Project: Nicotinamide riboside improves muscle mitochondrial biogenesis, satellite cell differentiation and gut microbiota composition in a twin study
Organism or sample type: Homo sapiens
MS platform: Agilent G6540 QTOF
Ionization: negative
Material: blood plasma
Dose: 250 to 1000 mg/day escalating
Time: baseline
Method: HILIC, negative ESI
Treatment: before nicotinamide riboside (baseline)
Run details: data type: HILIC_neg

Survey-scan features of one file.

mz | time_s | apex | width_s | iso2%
456.996 | 688 | 1.3e3 | 17 | -
465.002 | 689 | 1.4e3 | 7 | -
562.998 | 689 | 1.3e3 | 25 | -
316.991 | 689 | 1.2e3 | 26 | -
356.995 | 689 | 1.7e3 | 40 | -
639.001 | 690 | 1.4e3 | 79 | -
416.997 | 690 | 1.3e3 | 37 | -
304.999 | 690 | 1.2e3 | 6 | -
373.000 | 691 | 1.5e3 | 6 | -
476.994 | 691 | 1.3e3 | 40 | -
338.994 | 691 | 1.3e3 | 13 | -
450.995 | 691 | 1.2e3 | 10 | -
462.999 | 691 | 1.2e3 | 9 | -
482.996 | 692 | 1.5e3 | 71 | -
318.987 | 692 | 1.5e3 | 38 | -
655.000 | 692 | 1.4e3 | 39 | -
244.987 | 693 | 1.6e3 | 4 | -
396.994 | 693 | 1.4e3 | 20 | -
478.996 | 693 | 1.3e3 | 34 | -
502.996 | 693 | 1.2e3 | 21 | -
374.994 | 694 | 1.7e3 | 9 | -
259.001 | 694 | 1.5e3 | 6 | -
715.001 | 694 | 1.3e3 | 34 | -
498.998 | 694 | 1.2e3 | 17 | -
344.986 | 694 | 1.3e3 | 26 | -
597.001 | 694 | 1.2e3 | 29 | -
394.993 | 695 | 1.2e3 | 10 | -
370.997 | 696 | 1.3e3 | 39 | -
426.989 | 696 | 1.5e3 | 26 | -
536.998 | 696 | 1.3e3 | 30 | -
466.992 | 696 | 1.3e3 | 15 | -
400.989 | 696 | 1.3e3 | 5 | -
436.994 | 696 | 1.2e3 | 2 | -
256.987 | 697 | 1.3e3 | 33 | -
332.999 | 697 | 1.4e3 | 13 | -
631.000 | 697 | 1.2e3 | 40 | -
580.999 | 698 | 1.2e3 | 27 | -
356.996 | 699 | 1.6e3 | 5 | -
426.992 | 699 | 1.4e3 | 7 | -
342.987 | 699 | 1.3e3 | 7 | -
